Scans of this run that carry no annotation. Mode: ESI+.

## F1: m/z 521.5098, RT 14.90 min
{"ms2": [[95.0119, 13], [182.9837, 7], [212.9106, 7], [246.1908, 8], [250.9352, 13], [275.8130, 7], [299.1051, 7], [321.9268, 15], [338.8273, 8], [360.9313, 9], [379.8066, 9], [395.4857, 11], [403.3079, 7], [408.2851, 8], [424.8148, 9], [431.8207, 9], [432.3294, 8], [444.9839, 8], [449.2980, 7], [453.2554, 8], [479.7332, 7], [489.4884, 11], [497.1033, 8], [498.4906, 93], [498.9940, 20], [507.4962, 100], [507.9930, 18], [508.2702, 8]]}

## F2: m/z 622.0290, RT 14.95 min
{"ms2": [[93.0184, 3], [191.9526, 4], [208.9667, 3], [226.9750, 5], [245.9409, 9], [248.9872, 4], [265.9468, 6], [267.9456, 5], [268.9863, 6], [270.9277, 4], [274.9342, 5], [285.9454, 5], [287.9496, 5], [288.9315, 4], [290.9250, 4], [291.9387, 4], [292.9337, 4], [329.9519, 6], [331.9596, 8], [333.0153, 4], [349.9615, 8], [351.9578, 12], [352.9631, 3], [393.9718, 6], [413.9711, 4], [497.7366, 4], [553.7583, 4], [622.0281, 100]]}

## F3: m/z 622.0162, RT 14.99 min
{"ms2": [[117.0669, 28], [131.0362, 35], [147.9546, 33], [162.0118, 31], [186.9640, 31], [206.9806, 39], [231.9240, 29], [245.9034, 38], [245.9454, 33], [246.9136, 41], [246.9369, 33], [247.9273, 51], [250.9467, 45], [269.9426, 67], [274.9272, 32], [285.9516, 44], [287.9431, 73], [288.9369, 32], [289.9415, 44], [327.9705, 49], [331.9553, 33], [351.9517, 39], [352.9444, 33], [410.8179, 34], [411.9724, 55], [413.9796, 100], [475.9926, 40], [531.7239, 53]]}

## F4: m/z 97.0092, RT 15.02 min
{"ms2": [[77.9990, 7], [81.9374, 5], [83.9326, 1], [86.0071, 2], [86.0232, 5], [87.0049, 100], [88.0041, 3], [88.9706, 1], [90.9505, 10], [91.9506, 1], [95.0122, 4]]}

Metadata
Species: Mus musculus
Instrument: maXis
Treatment: saline, no Streptococcus
Material: fluid
Dataset: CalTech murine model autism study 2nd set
